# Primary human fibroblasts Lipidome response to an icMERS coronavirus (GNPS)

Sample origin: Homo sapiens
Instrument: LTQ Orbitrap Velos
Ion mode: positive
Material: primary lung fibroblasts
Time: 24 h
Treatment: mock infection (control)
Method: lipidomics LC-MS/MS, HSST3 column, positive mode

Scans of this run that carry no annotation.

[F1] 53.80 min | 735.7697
         m/z    Abundance
-------------------------
    184.0729        100.0
    185.0766         23.0
    186.0770         22.8
    187.0804          7.3
    368.3882         73.8
    369.3913         70.8
    387.2858          4.0

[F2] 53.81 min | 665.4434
         m/z    Abundance
-------------------------
     95.0860          4.7
    106.8915          6.5
    123.1168          7.1
    124.9242          4.2
    133.0854          6.5
    184.0730        100.0
    185.0768         12.1
    309.2784         76.3
    310.2847          5.8
    371.0460         26.0
    434.7050          4.2
    449.8708          3.9
    553.2915         15.1

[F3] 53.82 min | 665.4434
         m/z    Abundance
-------------------------
    184.0746         24.0
    309.3111         35.6
    310.3114         10.6
    371.1084         18.0
    524.3585          9.4
    605.7293         17.3
    607.4037         27.9
    608.5145         59.2
    609.4734        100.0
    630.6192         25.3
    633.6576         10.8
    646.7451         35.4
    647.6529         80.3
    648.6061         25.1

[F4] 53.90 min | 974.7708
         m/z    Abundance
-------------------------
    368.3874          8.8
    383.1396          3.2
    439.2028         35.2
    495.2647        100.0
    551.3276         53.4
    607.3906          9.0

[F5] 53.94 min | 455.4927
         m/z    Abundance
-------------------------
    187.1683         11.3
    218.1261          5.9
    245.2975          4.0
    385.4731          3.3
    394.4763          9.3
    395.4748        100.0
    397.4521          7.3
    399.3574         11.6
    402.4468          4.2
    413.4858          4.0
    420.4759         34.8
    425.5149          6.9
    437.5257         29.4
    438.5053         24.7

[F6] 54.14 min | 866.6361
         m/z    Abundance
-------------------------
    184.0223          3.7
    610.6278          4.9
    611.7245         20.5
    680.7523          5.1
    681.6650        100.0
    725.7035          9.0
    735.7720          6.6
    749.7642          6.2
    807.7463          3.5
    808.7374          8.1
    830.9026          3.4
    834.8906          6.7
    848.7180         25.9
    849.6895          3.6

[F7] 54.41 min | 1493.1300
         m/z    Abundance
-------------------------
    746.7132        100.0
    747.7050         42.5
    759.8365          2.3
    760.7171         15.1
    761.7115          7.1
    929.8020          5.0
    930.7799          3.0
   1433.3164          2.3
   1434.3365          2.5

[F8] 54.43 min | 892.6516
         m/z    Abundance
-------------------------
    568.7614         11.3
    626.6884         15.1
    637.6865         26.9
    707.7852         64.9
    747.7626         42.4
    760.7452         12.1
    761.7147         40.2
    771.6102         28.5
    808.8212         17.7
    832.9106         16.3
    834.8713         25.6
    860.7538         38.7
    874.8140        100.0
    875.7418         15.8

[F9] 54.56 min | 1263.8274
         m/z    Abundance
-------------------------
    612.7879         34.6
    792.8362         35.3
    838.8219         33.7
    956.2477         32.3
    957.0154         71.9
    972.9017        100.0
    974.3717         39.6
    981.7808         38.2
   1007.9387         36.8
   1062.3864         43.6
   1133.5643         37.4
   1142.8826         33.1
   1204.2379         38.7
   1246.2466         87.9

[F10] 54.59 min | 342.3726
         m/z    Abundance
-------------------------
    109.0443         29.1
    177.1900         45.4
    251.1337         56.4
    272.3064         88.1
    284.2596         29.2
    286.3053         29.6
    296.6789        100.0
    298.3035         60.6
    307.3811         84.5
    310.3411         52.1
    314.3759         32.8
    319.1577         65.1
    325.9826         66.6
    327.2329         68.5

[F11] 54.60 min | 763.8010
         m/z    Abundance
-------------------------
    162.9560          2.6
    164.0084          2.9
    184.0729        100.0
    185.0765         16.7
    186.0767          4.6
    382.4034         91.6
    387.2870          2.7
    388.2943          3.1
    578.5180          5.8
    601.5166          2.4
    623.5074          2.8

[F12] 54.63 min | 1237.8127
         m/z    Abundance
-------------------------
    527.4856         34.7
    768.7976         29.9
    774.5416         56.0
    806.8478         31.1
    884.3972         39.3
    930.1140         33.7
    930.8911         37.8
    940.7535         96.2
    942.7601         99.4
    996.1082         48.3
    996.8141         32.2
   1034.9761         59.4
   1185.1575         33.3
   1220.2291        100.0

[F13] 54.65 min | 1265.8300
         m/z    Abundance
-------------------------
    307.2398          4.1
    309.2435        100.0
    310.2509         36.5
    353.2048          5.6
    355.3305          3.8
    481.2712          4.6
    957.7350          4.7
    972.9506          4.6
   1086.7695          4.5
   1118.8112          5.7
   1207.0938          7.0
   1234.1757          8.8
   1248.1897         10.2
   1248.9502         13.0

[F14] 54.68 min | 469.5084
         m/z    Abundance
-------------------------
    325.2545          4.2
    329.3418          7.8
    354.3950          4.4
    381.4279          4.9
    409.4516          5.4
    411.5007          4.5
    412.5007          4.4
    413.3953          7.7
    434.5259         11.8
    450.7649         12.4
    451.5432         74.8
    452.5063        100.0
    453.3930          4.8
    461.0917          4.2

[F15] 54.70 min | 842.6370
         m/z    Abundance
-------------------------
     95.0854         10.5
    146.9821          8.8
    184.0730        100.0
    207.0527         58.2
    208.0561          9.1
    227.2001         27.0
    255.2326         21.4
    281.2479         13.0
    283.2632         13.2
    307.2610         12.6
    368.3898          8.8
    657.5744         18.8
    659.4940         16.5
    842.6335         11.4

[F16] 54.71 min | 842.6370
         m/z    Abundance
-------------------------
    283.3052          2.9
    576.7944          4.3
    587.7310          2.6
    655.8026          6.6
    656.7296         15.4
    657.7271        100.0
    659.5639          3.6
    701.7004         56.4
    783.7054         13.6
    784.7021          9.8
    810.8622          6.3
    819.4353          3.1
    824.7571         14.4
    825.9612          3.5

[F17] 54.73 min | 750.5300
         m/z    Abundance
-------------------------
    184.0620          7.0
    185.0320          2.4
    186.0907          2.4
    267.3204          3.2
    364.3240         80.7
    365.3211        100.0
    366.3131         43.6
    385.3557         18.5
    386.3253         38.7
    387.3318         27.0
    390.3430          8.3
    609.6427          5.1
    731.7427          6.9
    732.6639         46.9

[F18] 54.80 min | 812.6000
         m/z    Abundance
-------------------------
    184.1041         99.1
    185.0262         30.1
    186.0869          7.9
    208.0764          6.4
    605.7197          8.6
    627.6638        100.0
    714.7007          5.5
    725.6744          6.7
    753.6110         12.6
    794.7883          2.3

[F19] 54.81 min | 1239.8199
         m/z    Abundance
-------------------------
    283.3181         49.5
    309.3483         52.9
    631.5923         41.6
    636.6086         49.6
    691.6135         37.7
    733.7709         38.9
    758.8298        100.0
    882.8682         38.3
    997.8154         62.4
   1067.9659         43.5
   1083.8146         63.0
   1208.0314         57.1
   1222.2562         81.8
   1223.1437         53.1

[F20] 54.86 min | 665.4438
         m/z    Abundance
-------------------------
    183.9998         12.9
    324.3539          4.1
    553.4525          5.0
    605.7276          7.5
    606.7308          4.1
    607.6817         19.4
    608.5419         36.2
    609.5087        100.0
    629.7293          8.4
    630.7568         14.4
    633.6741          5.4
    646.6962         34.0
    647.7399         68.3
    648.6403         20.1

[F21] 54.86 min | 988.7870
         m/z    Abundance
-------------------------
    382.4036        100.0
    439.2025          3.2
    495.2646         25.4
    551.3275         16.3
    607.3893          2.6

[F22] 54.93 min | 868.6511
         m/z    Abundance
-------------------------
     95.0856          8.2
    123.1166          3.3
    160.1610          2.5
    184.0727         38.6
    204.8943          2.4
    233.0690          3.1
    246.0884         19.3
    262.0836         13.6
    289.2509          2.3
    307.2626        100.0
    309.2801          2.7
    435.1328          2.3
    472.1835          2.3
    545.9525          2.4

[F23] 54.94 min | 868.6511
         m/z    Abundance
-------------------------
    246.0714          9.6
    262.1168          8.7
    307.2315        100.0
    613.6818         28.5
    627.7218         11.5
    683.7489         44.2
    727.6907         21.3
    808.5968         22.5
    809.7490         28.1
    810.7657         37.2
    819.8850          9.7
    836.7897         14.9
    850.8445         58.3
    851.7216         21.1

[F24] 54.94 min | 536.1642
         m/z    Abundance
-------------------------
    149.0447         53.2
    167.0552         16.3
    221.0839         10.7
    223.0632          9.6
    225.0425          5.0
    239.0944          7.3
    281.0509         57.0
    299.0614        100.0
    326.9650          5.1
    340.3210          5.6
    341.0175          7.7
    344.9760         24.6
    359.0282         15.7
    415.0361         38.1

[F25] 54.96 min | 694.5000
         m/z    Abundance
-------------------------
    183.9982        100.0
    185.0703         23.0
    185.9534          4.8
    570.7167         37.5
    607.4074          8.4
    634.7234          2.7
    636.5128          5.4
    637.5193         17.9
    638.6024         14.8
    662.5322          2.0
    675.7731          5.1
    676.7131         13.9
    677.6270          4.5

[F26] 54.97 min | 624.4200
         m/z    Abundance
-------------------------
    221.1725          6.1
    295.1008          5.3
    352.3420         18.0
    392.4722         12.4
    536.6099         11.0
    564.6073          9.3
    566.5546         10.8
    567.4968         12.8
    568.5089         32.2
    588.5883          6.7
    589.6828          6.9
    592.6456         11.1
    606.5800        100.0
    607.6467         22.2

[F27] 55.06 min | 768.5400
         m/z    Abundance
-------------------------
    184.0821         39.1
    185.0749          5.7
    527.5594          2.4
    585.6284          4.0
    587.7449          2.5
    625.6908          5.3
    626.6955         10.7
    627.6746        100.0
    709.6085         23.3

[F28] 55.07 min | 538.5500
         m/z    Abundance
-------------------------
    281.0750          5.6
    282.1214          3.9
    283.0341          7.3
    504.2462          2.4
    505.1877         27.1
    521.0336        100.0
    521.7872          4.8

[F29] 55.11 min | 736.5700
         m/z    Abundance
-------------------------
    124.9998          3.6
    184.0732        100.0
    185.0768         24.3
    186.0774         10.6

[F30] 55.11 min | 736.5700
         m/z    Abundance
-------------------------
    184.0305        100.0
    185.0013         27.8
    186.0283         10.8
    359.2800          2.1
    378.3013          4.6
    612.6362          2.8
    718.6910          2.9

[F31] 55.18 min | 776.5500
         m/z    Abundance
-------------------------
    120.9660          4.7
    164.0080          6.3
    184.0728        100.0
    185.0764         24.3
    186.0770         29.3
    187.0804          4.9
    292.2991          2.8
    293.3028          4.5
    385.2710          5.9
    386.2764         10.9
    387.2807          8.3
    391.2762          3.6
    613.5103          2.6
    635.4974         12.6

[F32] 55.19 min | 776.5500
         m/z    Abundance
-------------------------
    184.0706         20.4
    185.0277          7.2
    186.0381          6.1
    385.3073         18.6
    386.3387         33.5
    387.3442         21.2
    390.3226         76.6
    391.3251        100.0
    392.3384         53.9
    591.6910          4.6
    635.6228         10.1
    733.5809          6.2
    757.6814         11.0
    758.6635         45.0

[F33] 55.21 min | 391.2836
         m/z    Abundance
-------------------------
     95.0854          4.2
    107.0858          2.4
    109.1011          4.2
    121.1011          2.4
    123.1167          4.0
    137.1325          2.3
    149.0229          5.6
    292.2996         42.1
    293.3026        100.0
    391.2790         73.2

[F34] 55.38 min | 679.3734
         m/z    Abundance
-------------------------
    305.3318          6.7
    322.0201         16.4
    323.3150         35.4
    511.2578          2.6
    567.3802         21.9
    623.4508        100.0
    624.4607          2.3
    660.8930          3.3
    662.2285         41.5

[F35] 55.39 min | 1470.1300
         m/z    Abundance
-------------------------
    734.7759         89.2
    735.7167        100.0
    736.6780         26.1
    748.7322         13.2
    749.7612         16.9
    750.7466          4.4
    917.7808          4.5
    918.8295          6.7
    919.8762          2.0
   1410.2537          4.0
   1411.2808          2.5

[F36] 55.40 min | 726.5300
         m/z    Abundance
-------------------------
    361.3866         22.4
    362.3627         33.7
    363.3863         19.2
    364.3445         76.6
    365.3287        100.0
    366.3380         46.1
    601.7200          3.5
    602.6279          2.1
    666.9630          2.7
    667.6951         10.7
    707.6941         24.2
    708.6798         48.6

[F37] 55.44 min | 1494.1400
         m/z    Abundance
-------------------------
    734.6500         97.1
    735.6430          5.2
    748.6981         15.1
    760.6675        100.0
    761.6888          6.4
    774.6839         13.9
    917.7006          5.8
    943.7672          5.8
   1435.2700          6.4

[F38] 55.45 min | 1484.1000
         m/z    Abundance
-------------------------
    718.8347          7.6
    721.7156          5.4
    734.7857          7.5
    735.8286         13.7
    736.6816         13.0
    737.7643         18.3
    747.7792          8.5
    748.8472          9.9
    749.8229         10.5
    750.8585          8.3
    760.7363        100.0
    761.8628          9.4
    768.8008          5.9
    782.8229          6.6

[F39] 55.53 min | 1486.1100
         m/z    Abundance
-------------------------
    478.4389          6.7
    718.8082         96.7
    726.7756         10.3
    760.7466         69.0
    761.6993        100.0
    762.7585         59.3
    767.6935          7.7
    768.8080         96.0
    782.7756         32.3
    793.9758          7.8
    794.8679          7.6
    901.9043          7.3
    934.8864          6.0
   1468.2400          7.1

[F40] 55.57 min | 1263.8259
         m/z    Abundance
-------------------------
    492.6796          8.0
    537.7616          8.6
    598.8898          6.4
    630.8350          8.1
    784.3292          7.4
    823.5858          6.8
    837.8239          7.8
    956.9629         10.2
    970.9753         12.5
    971.9983         11.4
    972.9503        100.0
    974.0636          6.6
    983.7448          9.4
   1220.2603         15.3

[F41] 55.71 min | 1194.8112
         m/z    Abundance
-------------------------
    563.3374         16.9
    619.4226         21.8
    675.4331         40.2
    729.3093         64.7
    731.5322         55.3
    784.3540          9.7
    785.3628         91.7
    787.6036         11.7
    841.3763        100.0
    843.6921          7.6
    896.4669          6.9
    897.4872         46.1
    899.7330          9.8
    953.7417         13.4

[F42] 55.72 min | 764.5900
         m/z    Abundance
-------------------------
    124.9998          7.1
    127.0039          2.5
    184.0732        100.0
    185.0768         42.5
    186.0775         44.4
    187.0810          9.8

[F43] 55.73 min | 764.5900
         m/z    Abundance
-------------------------
    184.0747        100.0
    185.0587         50.0
    186.0869         48.9
    187.0607         12.0
    623.7213          2.9
    705.6680          3.1
    721.7583          3.1

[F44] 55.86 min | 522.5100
         m/z    Abundance
-------------------------
    184.0733          2.6
    252.2682          8.5
    253.2715         12.1
    254.2749          5.8
    256.2625          2.7
    257.2662          3.3
    264.2684         56.7
    265.2717        100.0
    266.2749         50.7
    282.2790         13.4
    283.2820         24.8
    284.2850         10.9
    504.5054          5.1
    522.5087          7.7

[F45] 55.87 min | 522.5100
         m/z    Abundance
-------------------------
    248.2991          2.2
    265.3200        100.0
    266.3141         54.1
    282.3452          8.3
    283.3219         13.3
    284.3398          7.4
    503.6828         27.1
    505.5319          3.4

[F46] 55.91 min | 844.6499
         m/z    Abundance
-------------------------
    184.0283          5.7
    246.0988         10.0
    578.8073          6.5
    599.7478          7.5
    659.6989         69.0
    661.5841          9.9
    703.7290        100.0
    723.7511          7.9
    746.8330          6.3
    784.7843         11.7
    785.7036         63.1
    786.8444         46.2
    826.7460         32.5
    827.5173          8.1

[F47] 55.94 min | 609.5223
         m/z    Abundance
-------------------------
    221.0724          5.1
    267.2092          3.8
    279.2925         22.7
    281.1800          4.5
    305.3520          6.5
    355.1232        100.0
    371.1432          5.9
    517.6579          3.7
    551.7571          3.1
    553.4687         10.8
    577.2537          5.1
    590.7762         13.6
    591.8169         28.1
    592.7368          5.0

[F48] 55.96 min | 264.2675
         m/z    Abundance
-------------------------
    133.1663        100.0
    134.0168          8.6
    138.0656          2.4
    206.1037          2.3
    246.2487         16.6
    247.2155          9.9

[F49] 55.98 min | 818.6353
         m/z    Abundance
-------------------------
    184.0113         92.1
    255.2690         16.7
    281.3445          3.8
    309.3505         22.1
    339.3120          3.4
    552.5784          4.6
    633.8349          4.6
    635.6357          3.9
    676.0859          5.0
    677.6962         85.2
    678.6871          5.3
    759.7028         18.4
    760.7300        100.0
    801.6709          7.3

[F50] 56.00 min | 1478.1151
         m/z    Abundance
-------------------------
    692.7673          2.7
    716.6818          4.1
    717.7865          8.0
    718.7404         99.8
    719.7012          2.1
    732.7617          9.3
    744.8132          3.7
    760.7454        100.0
    761.7263          6.8
    774.7487         15.5
    901.9897          5.5
    943.8463          8.4
    944.9357          3.8
   1419.5580          3.9

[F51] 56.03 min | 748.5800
         m/z    Abundance
-------------------------
    184.1004        100.0
    185.0932          4.2
    283.2984          3.2
    364.3003         59.7
    364.9454          2.7
    385.3509         23.3
    730.7032         12.9

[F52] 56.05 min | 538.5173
         m/z    Abundance
-------------------------
    281.1258          3.3
    282.2554          2.5
    283.1085          3.9
    505.2268         12.4
    520.6105        100.0
    521.3053         48.5
    522.2861          4.7

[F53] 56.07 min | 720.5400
         m/z    Abundance
-------------------------
    184.0112         40.2
    184.9463          5.8
    577.6418          9.0
    578.6386         24.9
    579.6172        100.0
    580.3195          3.7

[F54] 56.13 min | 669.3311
         m/z    Abundance
-------------------------
    277.2538          9.0
    295.2744        100.0
    340.0069         34.1
    613.5582          2.0
    650.7126         11.4
    651.7141         23.6
    652.3759         98.8

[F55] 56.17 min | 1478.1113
         m/z    Abundance
-------------------------
    577.7316         37.8
    718.8015         77.3
    719.8356         73.3
    720.6715         65.9
    733.7445         14.8
    734.9187         13.4
    746.7391         18.8
    760.8013         71.0
    761.7668        100.0
    762.8823         81.0
    774.9138         18.7
    775.7643         21.4
    944.8383         12.3
    954.9415         16.7

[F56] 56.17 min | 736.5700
         m/z    Abundance
-------------------------
    184.0732        100.0
    185.0768         25.4
    186.0775         10.6
    736.5737          3.9

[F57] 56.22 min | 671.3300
         m/z    Abundance
-------------------------
    295.2572         40.4
    296.2930         22.9
    297.2957         22.1
    339.9997          6.6
    341.1285          4.6
    342.1251         13.5
    540.8203          2.8
    652.8391          6.8
    654.3423        100.0

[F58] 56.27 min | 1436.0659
         m/z    Abundance
-------------------------
    106.8902          7.0
    184.0726         27.9
    192.1785          5.5
    194.0312          5.5
    241.2204          5.8
    399.0997          5.5
    577.5176        100.0
    578.5202         87.0
    763.5875          5.5
    786.1819          6.1
   1145.5120          7.0
   1159.7428          7.6
   1262.6836          8.6
   1364.2953          5.4

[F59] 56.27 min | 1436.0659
         m/z    Abundance
-------------------------
    577.6567        100.0
    578.6398         94.6
    579.4692          2.4
    717.7750          4.8
    718.6907         65.2
    719.6748         56.0

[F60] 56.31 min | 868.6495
         m/z    Abundance
-------------------------
    106.8887          5.7
    109.1016          4.4
    184.0728         39.6
    218.0551          4.3
    246.0884        100.0
    301.0909          4.9
    309.2761          5.3
    386.3295          4.5
    479.3343          4.4
    504.3426         11.9
    603.5183          5.6
    620.1712          4.5
    683.5922          6.6
    685.4307          5.0
